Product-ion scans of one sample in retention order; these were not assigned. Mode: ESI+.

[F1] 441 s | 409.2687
# Ion m/z	Relative intensity
105.073	12
112.999	100
124.996	18
128.984	12
140.962	13
169.025	95
170.001	13
184.073	73
188.995	16
193.066	12
207.137	13
235.970	13
239.981	13
264.267	76

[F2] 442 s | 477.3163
# Ion m/z	Relative intensity
130.077	8
131.085	9
133.068	8
149.132	8
184.072	9
187.084	9
223.831	11
282.029	9
339.285	19
347.971	8
387.810	8
418.342	8
437.353	9
477.316	100

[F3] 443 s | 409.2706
# Ion m/z	Relative intensity
112.999	100
119.095	11
124.998	27
159.978	13
169.027	89
170.028	15
171.030	10
182.953	10
184.073	51
185.075	15
264.266	28
265.275	24
295.229	11
407.275	14

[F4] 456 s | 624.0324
# Ion m/z	Relative intensity
331.954	2
393.970	4
415.972	2
455.986	3
475.993	3
477.989	6
540.004	14
541.007	2
558.016	4
622.029	100
624.032	2

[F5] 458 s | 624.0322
# Ion m/z	Relative intensity
393.969	3
413.976	2
455.986	3
475.993	3
477.989	5
540.006	13
558.015	4
622.029	100

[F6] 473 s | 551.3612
# Ion m/z	Relative intensity
127.991	51
141.971	43
170.002	100
184.015	48
188.013	72
198.037	36
202.027	41
229.926	35
281.120	35
282.127	72
283.131	81
285.958	48
301.142	40
319.157	70

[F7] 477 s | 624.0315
# Ion m/z	Relative intensity
393.969	3
455.986	3
475.992	3
477.988	5
540.005	12
558.015	4
622.028	100
624.031	2

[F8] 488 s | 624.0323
# Ion m/z	Relative intensity
331.954	2
393.969	4
415.971	2
455.986	3
475.994	4
477.988	5
540.005	14
558.014	5
622.029	100
624.032	2

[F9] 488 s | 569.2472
# Ion m/z	Relative intensity
135.078	13
195.991	9
198.070	9
216.025	9
219.174	10
253.123	10
253.975	10
299.090	9
323.994	10
383.344	10
417.314	10
437.183	9
527.207	9
569.249	100

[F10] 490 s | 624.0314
# Ion m/z	Relative intensity
331.953	2
393.970	4
413.976	2
415.971	2
455.985	3
475.993	3
477.988	6
540.004	13
541.006	2
558.015	5
622.029	100
624.031	3

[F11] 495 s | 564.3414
# Ion m/z	Relative intensity
161.095	12
196.863	6
203.142	10
217.158	20
218.166	8
219.174	100
220.178	33
260.164	41
261.169	10
271.932	6
346.174	25
346.248	6
347.177	11
427.318	6

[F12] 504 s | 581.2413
# Ion m/z	Relative intensity
133.064	19
161.100	19
179.106	19
184.073	17
239.044	40
337.021	48
346.173	17
393.090	28
394.094	18
395.821	16
469.116	39
525.177	100
526.177	22
581.240	38

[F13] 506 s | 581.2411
# Ion m/z	Relative intensity
147.113	14
179.107	15
184.068	15
219.013	17
239.048	20
240.052	15
295.109	15
337.022	25
393.090	31
394.082	19
469.112	29
525.179	100
526.178	24
581.234	17

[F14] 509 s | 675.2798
# Ion m/z	Relative intensity
102.075	3
124.981	3
184.073	40
184.107	4
264.268	3
284.290	3
337.305	4
361.208	4
361.244	3
369.187	3
409.176	6
471.130	4
586.183	4
675.280	100

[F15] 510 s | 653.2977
# Ion m/z	Relative intensity
181.024	33
184.073	26
229.064	27
313.115	34
315.160	19
337.307	58
338.308	25
367.168	36
369.181	74
370.188	24
541.167	22
597.234	61
598.236	23
653.299	100

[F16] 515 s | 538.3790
# Ion m/z	Relative intensity
121.027	9
155.011	12
227.055	9
272.947	9
363.163	18
366.374	10
367.372	15
397.361	100
398.362	29
441.209	13
477.336	13
485.247	20
497.270	92
498.274	16

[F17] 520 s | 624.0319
# Ion m/z	Relative intensity
393.970	4
413.976	2
415.972	2
455.987	3
475.992	2
477.988	5
540.005	12
558.017	4
622.029	100
624.032	3

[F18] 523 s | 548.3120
# Ion m/z	Relative intensity
119.087	17
171.117	37
175.015	25
227.046	26
231.080	16
257.056	33
283.108	48
311.191	13
312.785	14
313.118	100
314.122	31
369.175	24
447.190	55
503.255	27

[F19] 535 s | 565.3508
# Ion m/z	Relative intensity
133.059	13
163.109	55
164.116	13
184.073	22
203.143	29
219.174	100
220.180	26
255.062	13
260.159	13
304.120	15
332.154	22
418.407	18
550.335	30
563.382	23

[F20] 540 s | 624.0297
# Ion m/z	Relative intensity
393.970	4
413.975	3
455.984	2
475.990	3
477.987	5
540.003	12
558.014	4
622.027	100
624.031	2

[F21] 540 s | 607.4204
# Ion m/z	Relative intensity
141.971	35
142.006	51
170.000	45
173.998	33
184.017	86
188.010	72
198.032	52
202.029	33
309.157	32
310.158	100
311.163	65
312.168	38
329.177	35
351.224	89

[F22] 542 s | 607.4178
# Ion m/z	Relative intensity
142.004	28
159.980	26
170.002	28
173.997	13
188.012	26
202.026	15
212.048	19
310.156	61
311.162	37
312.171	16
329.172	26
347.183	20
351.222	100
352.224	23

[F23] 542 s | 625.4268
# Ion m/z	Relative intensity
331.951	3
393.968	4
413.971	2
415.967	2
455.983	4
475.988	3
477.985	5
478.982	2
539.999	14
541.002	4
558.007	5
622.022	100
623.025	32

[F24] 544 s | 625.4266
# Ion m/z	Relative intensity
331.950	2
351.952	2
393.965	4
413.970	3
415.967	3
455.977	4
475.984	4
477.982	5
539.998	16
541.001	5
558.006	4
622.021	100
623.022	40

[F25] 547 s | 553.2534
# Ion m/z	Relative intensity
184.073	4
203.007	4
215.024	4
257.940	4
260.173	4
264.266	4
277.176	5
313.202	6
337.290	5
387.203	4
419.177	7
426.312	6
426.817	4
553.254	100

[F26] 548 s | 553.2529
# Ion m/z	Relative intensity
97.104	5
119.084	6
136.089	5
158.965	5
173.027	5
184.074	5
191.003	5
411.140	5
412.726	5
419.185	8
419.265	7
420.187	15
478.323	5
553.254	100

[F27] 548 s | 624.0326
# Ion m/z	Relative intensity
393.970	3
413.977	2
415.971	2
455.987	2
475.992	3
477.990	6
540.005	13
558.014	5
622.029	100
624.030	2

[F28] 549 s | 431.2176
# Ion m/z	Relative intensity
90.947	8
112.077	7
124.012	9
148.931	8
149.130	7
179.970	7
219.183	7
285.170	7
287.847	8
325.185	8
331.206	8
365.199	7
429.287	8
431.218	100

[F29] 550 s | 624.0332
# Ion m/z	Relative intensity
393.969	3
413.975	2
455.987	3
475.993	3
477.987	6
540.005	14
558.015	5
622.029	100

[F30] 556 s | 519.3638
# Ion m/z	Relative intensity
111.043	6
118.958	6
129.172	6
149.132	9
154.095	6
165.091	12
231.092	6
281.852	6
288.883	7
302.669	6
354.295	6
396.228	7
399.066	6
519.364	100

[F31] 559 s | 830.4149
# Ion m/z	Relative intensity
121.064	7
124.998	9
184.073	100
217.158	14
257.191	7
264.271	8
366.160	7
373.251	8
576.228	9
578.243	7
593.261	7
605.546	9
620.142	7
830.414	55

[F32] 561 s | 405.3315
# Ion m/z	Relative intensity
104.109	11
124.999	20
166.062	15
184.073	100
250.179	19
262.251	20
264.267	90
265.275	12
273.150	13
321.207	16
339.222	13
339.275	11
360.327	11
405.331	43

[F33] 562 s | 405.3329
# Ion m/z	Relative intensity
104.106	5
107.961	7
124.999	31
134.994	6
184.072	100
184.105	6
185.074	8
264.268	30
265.269	17
279.009	6
321.203	7
339.225	22
347.163	6
405.332	22

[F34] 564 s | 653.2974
# Ion m/z	Relative intensity
147.081	17
184.072	23
186.077	23
205.159	25
239.050	18
262.255	18
353.017	30
353.181	20
393.086	27
409.078	21
423.178	17
485.108	26
541.170	26
597.233	100

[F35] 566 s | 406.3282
# Ion m/z	Relative intensity
98.986	9
124.999	9
184.073	100
185.076	16
208.134	4
211.047	4
229.104	7
262.252	7
264.267	70
265.274	13
314.186	5
360.319	10
369.395	6
406.330	7

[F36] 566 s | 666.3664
# Ion m/z	Relative intensity
181.023	7
353.187	6
354.189	6
369.178	7
540.002	9
558.005	5
566.239	5
613.266	6
621.304	16
622.027	100
622.314	6
623.030	19
623.337	5
624.040	7

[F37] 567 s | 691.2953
# Ion m/z	Relative intensity
155.986	12
184.069	19
210.110	10
232.733	10
251.123	11
323.167	15
332.260	10
381.285	13
397.370	13
430.058	10
519.999	11
524.240	11
630.023	10
691.295	100

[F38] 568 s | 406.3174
# Ion m/z	Relative intensity
98.982	13
123.114	9
124.997	11
174.982	8
184.069	100
185.003	8
185.072	10
262.245	14
264.262	73
264.300	7
265.266	17
266.267	10
360.313	12
368.383	6

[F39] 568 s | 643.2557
# Ion m/z	Relative intensity
151.134	4
156.986	4
168.055	4
168.948	4
200.991	4
223.044	4
235.043	4
252.270	4
325.179	4
355.948	4
385.058	4
621.280	4
623.276	6
643.255	100

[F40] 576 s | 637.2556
# Ion m/z	Relative intensity
147.106	11
227.031	4
239.027	8
336.997	36
338.002	5
393.055	43
394.057	9
469.082	10
525.140	39
526.143	11
581.198	100
582.201	33
583.205	7
637.254	31

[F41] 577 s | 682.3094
# Ion m/z	Relative intensity
336.999	22
338.001	11
393.055	20
394.059	16
525.141	36
526.145	14
527.147	17
581.197	100
582.199	76
583.200	35
584.196	10
637.255	80
638.255	76
639.264	17

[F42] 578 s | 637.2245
# Ion m/z	Relative intensity
147.098	9
239.016	6
295.071	3
336.981	44
337.984	5
393.036	39
394.039	6
469.058	7
525.113	34
526.116	13
581.168	100
582.171	30
583.174	6
637.224	34

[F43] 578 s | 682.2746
# Ion m/z	Relative intensity
147.097	8
336.979	23
337.982	8
393.034	24
394.037	18
525.110	26
526.116	21
527.118	8
581.167	91
582.171	100
583.173	32
637.223	56
638.225	60
639.229	28

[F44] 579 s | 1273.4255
# Ion m/z	Relative intensity
525.107	4
581.162	33
582.165	10
637.218	100
638.220	32
639.222	6

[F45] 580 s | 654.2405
# Ion m/z	Relative intensity
147.096	3
239.016	4
336.978	15
393.031	28
394.035	5
469.053	5
525.106	29
526.112	9
581.162	100
582.164	35
583.168	4
637.216	64
638.219	29
639.222	6

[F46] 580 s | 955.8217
# Ion m/z	Relative intensity
336.978	4
393.031	6
525.106	12
526.110	5
581.162	65
582.165	22
583.169	5
637.217	100
638.219	36
639.222	10

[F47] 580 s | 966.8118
# Ion m/z	Relative intensity
336.976	3
393.032	6
525.108	8
526.109	6
581.161	62
582.166	26
583.169	6
637.216	100
638.219	45
639.222	9
640.221	3
659.195	87
660.197	39
661.200	8

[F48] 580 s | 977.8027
# Ion m/z	Relative intensity
525.100	4
581.162	9
582.163	3
637.215	19
638.218	9
639.225	3
659.196	100
660.198	39
661.198	9

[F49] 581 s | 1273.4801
# Ion m/z	Relative intensity
393.047	3
525.131	5
526.131	3
581.186	43
582.191	17
583.192	2
637.244	100
637.352	2
638.247	32
639.249	6
659.224	3

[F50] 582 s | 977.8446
# Ion m/z	Relative intensity
393.047	3
525.131	4
581.185	17
582.201	4
637.242	19
638.245	8
639.248	3
640.260	3
658.955	3
659.224	100
659.345	6
660.227	36
661.227	14
677.227	4

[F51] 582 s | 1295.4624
# Ion m/z	Relative intensity
184.051	15
205.861	11
479.688	12
552.212	10
567.463	12
581.181	18
637.246	21
659.225	100
659.290	12
660.221	49
661.228	28
715.235	10
727.578	12
836.595	13

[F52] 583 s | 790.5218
# Ion m/z	Relative intensity
184.065	100
185.067	9
247.229	2
265.241	2
341.290	4
352.270	3
603.508	4
604.509	2
605.522	40
606.525	15
607.530	5

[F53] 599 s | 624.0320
# Ion m/z	Relative intensity
351.959	2
393.969	4
413.976	2
455.986	3
475.992	3
477.988	5
540.006	12
558.016	4
622.028	100
624.032	2

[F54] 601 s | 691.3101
# Ion m/z	Relative intensity
133.066	11
193.080	11
211.148	14
222.919	14
238.837	14
243.123	11
313.274	13
343.075	11
393.178	12
407.305	13
552.273	15
628.980	12
689.323	18
691.311	100

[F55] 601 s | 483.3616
# Ion m/z	Relative intensity
109.028	13
112.999	12
150.973	12
165.167	13
193.240	13
196.944	13
306.197	12
307.112	12
340.129	13
356.221	14
392.364	14
478.323	18
480.182	13
483.365	100

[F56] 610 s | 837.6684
# Ion m/z	Relative intensity
146.980	42
184.072	100
652.594	45
653.541	11
653.592	25
654.607	59
655.605	30
657.501	13
776.584	58
777.591	35
778.595	55
779.604	27
835.656	34
837.667	37

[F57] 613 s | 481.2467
# Ion m/z	Relative intensity
97.102	13
109.958	11
120.079	12
131.001	11
167.037	11
211.130	12
339.212	13
341.229	11
341.303	12
358.200	12
413.967	13
414.768	12
425.181	17
481.245	100

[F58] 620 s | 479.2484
# Ion m/z	Relative intensity
98.982	9
130.102	7
173.128	7
191.133	8
214.914	8
222.967	8
263.896	7
287.186	8
315.278	8
322.937	8
339.183	13
339.289	7
375.203	16
479.248	100

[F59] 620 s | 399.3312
# Ion m/z	Relative intensity
98.960	25
109.979	17
115.960	36
116.966	40
117.954	37
126.962	20
181.063	17
184.066	100
229.915	18
245.926	23
264.255	40
265.264	18
281.144	18
373.953	39

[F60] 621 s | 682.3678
# Ion m/z	Relative intensity
165.024	18
241.052	20
297.112	12
298.114	8
353.171	79
354.174	18
525.197	16
526.201	7
581.254	59
582.260	20
637.311	100
638.318	42
639.319	10
682.367	7

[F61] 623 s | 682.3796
# Ion m/z	Relative intensity
165.026	18
241.056	18
247.222	9
297.117	10
297.185	10
353.178	59
525.208	11
581.260	61
582.271	18
583.262	14
637.327	100
638.327	61
639.329	18
665.954	17

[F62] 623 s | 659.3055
# Ion m/z	Relative intensity
124.998	7
139.061	7
145.164	7
177.120	6
184.069	12
260.096	8
309.247	7
323.219	7
341.228	8
367.129	7
374.848	7
431.310	8
513.064	8
659.305	100

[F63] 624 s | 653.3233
# Ion m/z	Relative intensity
184.072	9
185.128	5
225.948	4
264.260	4
281.126	6
293.124	5
311.135	11
337.186	5
367.197	10
447.161	5
597.262	17
598.264	5
637.329	7
653.324	100

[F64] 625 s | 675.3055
# Ion m/z	Relative intensity
136.071	4
170.002	4
184.069	5
184.102	4
310.157	4
315.009	4
370.228	4
390.187	4
407.184	5
408.195	6
593.506	4
602.279	5
643.284	8
675.305	100

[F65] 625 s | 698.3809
# Ion m/z	Relative intensity
184.069	16
255.076	5
339.278	5
367.196	6
369.183	6
537.278	5
597.262	14
598.259	8
605.347	6
653.323	100
653.387	10
654.325	43
655.160	5
655.329	10

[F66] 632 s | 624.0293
# Ion m/z	Relative intensity
393.966	3
455.983	3
475.989	4
477.985	5
540.001	11
558.011	4
622.024	100

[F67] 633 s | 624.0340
# Ion m/z	Relative intensity
393.970	4
413.978	2
455.988	3
475.995	3
477.990	5
540.007	11
558.018	3
622.032	100
624.036	3

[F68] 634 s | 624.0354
# Ion m/z	Relative intensity
393.972	3
413.978	2
455.986	3
475.994	4
477.990	5
540.007	13
558.017	6
622.031	100
624.034	3

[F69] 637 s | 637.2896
# Ion m/z	Relative intensity
140.069	5
147.114	9
184.070	14
211.054	4
239.042	4
241.191	5
243.075	5
393.074	6
449.139	48
450.143	13
469.112	4
581.231	5
635.388	4
637.291	100

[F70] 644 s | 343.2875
# Ion m/z	Relative intensity
66.978	4
85.969	4
125.001	24
138.957	4
184.074	100
185.077	5
256.268	5
257.065	5
262.257	4
262.827	5
264.269	54
265.275	14
299.247	4
341.371	4

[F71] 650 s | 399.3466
# Ion m/z	Relative intensity
102.092	15
115.962	9
117.957	24
124.999	17
142.986	10
184.073	100
185.077	13
195.035	10
223.103	11
256.007	9
262.251	9
264.269	11
316.944	10
395.961	10

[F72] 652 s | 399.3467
# Ion m/z	Relative intensity
115.964	24
116.972	14
117.958	16
125.001	21
159.968	14
166.014	18
184.073	100
185.078	13
195.038	16
209.050	14
258.000	13
264.268	22
331.955	15
393.967	22

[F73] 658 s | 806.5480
# Ion m/z	Relative intensity
126.052	4
183.132	4
184.072	100
185.075	21
222.083	4
361.268	5
366.275	5
603.534	4
605.544	10
606.555	5
607.547	5
619.552	11
620.554	5
661.456	6

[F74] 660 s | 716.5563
# Ion m/z	Relative intensity
184.071	27
252.266	25
253.268	9
264.264	100
265.269	33
272.256	11
282.275	20
506.485	12
518.486	29
519.485	10
520.499	11
536.494	24
537.503	11
698.549	10

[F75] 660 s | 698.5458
# Ion m/z	Relative intensity
165.160	9
167.089	9
177.128	9
184.071	100
209.108	9
264.267	13
265.273	10
293.016	8
307.304	8
313.277	9
357.201	10
418.695	9
519.478	9
622.020	16

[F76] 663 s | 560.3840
# Ion m/z	Relative intensity
291.076	12
292.071	4
347.140	35
348.142	13
403.201	100
404.205	22
405.214	5
441.246	4
459.264	52
460.267	12
461.271	6
515.323	35
516.330	15
517.326	4

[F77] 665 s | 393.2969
# Ion m/z	Relative intensity
98.984	12
124.999	20
130.965	12
139.006	11
149.025	30
152.995	13
184.073	100
184.994	15
236.233	15
237.273	11
264.270	48
264.313	11
265.274	21
393.298	14

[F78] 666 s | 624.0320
# Ion m/z	Relative intensity
393.969	3
455.986	3
475.993	3
477.988	6
540.005	11
558.016	4
622.028	100
624.034	3

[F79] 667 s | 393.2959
# Ion m/z	Relative intensity
48.903	10
149.023	100
153.016	12
166.065	14
167.041	16
176.039	11
184.072	54
185.074	14
199.003	12
203.021	15
213.119	12
228.077	11
264.269	37
311.145	11

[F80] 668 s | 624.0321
# Ion m/z	Relative intensity
331.954	3
351.958	2
393.970	4
413.975	2
415.972	2
455.986	3
475.993	4
477.988	6
540.006	15
558.016	6
622.029	100
624.034	2

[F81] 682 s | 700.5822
# Ion m/z	Relative intensity
184.076	43
252.273	14
253.273	4
256.268	5
264.273	100
265.276	23
282.284	21
283.286	4
502.503	6
503.508	3
520.516	19
521.520	7
682.567	9
683.574	7

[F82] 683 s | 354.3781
# Ion m/z	Relative intensity
148.091	7
184.076	22
200.203	10
201.202	6
214.220	6
226.202	7
230.147	14
231.149	8
233.198	7
264.166	6
284.300	34
285.302	8
352.352	9
354.378	100

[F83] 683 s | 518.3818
# Ion m/z	Relative intensity
162.912	7
184.074	9
245.140	7
249.071	13
305.133	40
306.138	7
361.197	100
362.198	36
363.212	8
417.175	8
417.260	58
418.263	27
473.327	28
474.323	14

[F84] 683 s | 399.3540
# Ion m/z	Relative intensity
109.104	18
115.965	23
125.000	22
126.968	16
131.978	12
160.996	14
162.983	16
166.064	15
184.076	100
247.932	16
264.272	58
265.274	18
354.381	12
373.964	13

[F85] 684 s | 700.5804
# Ion m/z	Relative intensity
184.076	19
252.272	10
253.275	2
264.272	100
265.275	22
266.278	2
282.284	17
283.287	3
502.506	5
504.514	2
520.516	12
521.518	6
682.568	8
683.570	2

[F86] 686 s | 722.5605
# Ion m/z	Relative intensity
124.999	8
184.076	90
185.082	8
233.121	7
264.046	7
313.281	8
357.838	6
506.344	6
506.376	6
539.539	7
546.913	6
720.405	6
720.581	8
722.563	100

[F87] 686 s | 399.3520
# Ion m/z	Relative intensity
91.054	16
104.112	11
115.966	15
117.961	15
118.968	11
124.998	22
147.114	11
159.977	17
184.077	100
185.083	18
229.921	11
239.092	11
242.012	12
264.274	77

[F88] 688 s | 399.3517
# Ion m/z	Relative intensity
116.973	15
117.962	32
124.999	18
131.977	30
184.075	100
228.948	16
264.273	100
265.274	21
274.934	14
294.172	18
354.370	15
373.973	24
391.275	16
393.973	21

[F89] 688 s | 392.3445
# Ion m/z	Relative intensity
123.981	14
125.002	31
131.006	12
149.023	42
158.995	12
177.003	12
184.075	100
197.019	11
233.087	12
255.091	12
264.272	49
265.275	16
292.922	16
355.225	13

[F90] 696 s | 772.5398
# Ion m/z	Relative intensity
129.071	5
149.134	4
163.151	4
184.076	100
185.077	5
195.008	4
274.094	7
339.295	13
340.299	5
385.277	33
386.283	6
388.263	9
631.515	5
711.535	5

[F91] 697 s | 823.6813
# Ion m/z	Relative intensity
124.998	12
146.982	12
184.077	100
185.084	12
186.081	11
204.098	12
490.477	11
600.609	11
640.610	20
641.616	18
642.627	11
764.604	22
765.617	15
823.674	18

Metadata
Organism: Homo sapiens
Acquired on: maXis
Material: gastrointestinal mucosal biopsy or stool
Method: organic extract, maXis
Data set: Human dataset
MassIVE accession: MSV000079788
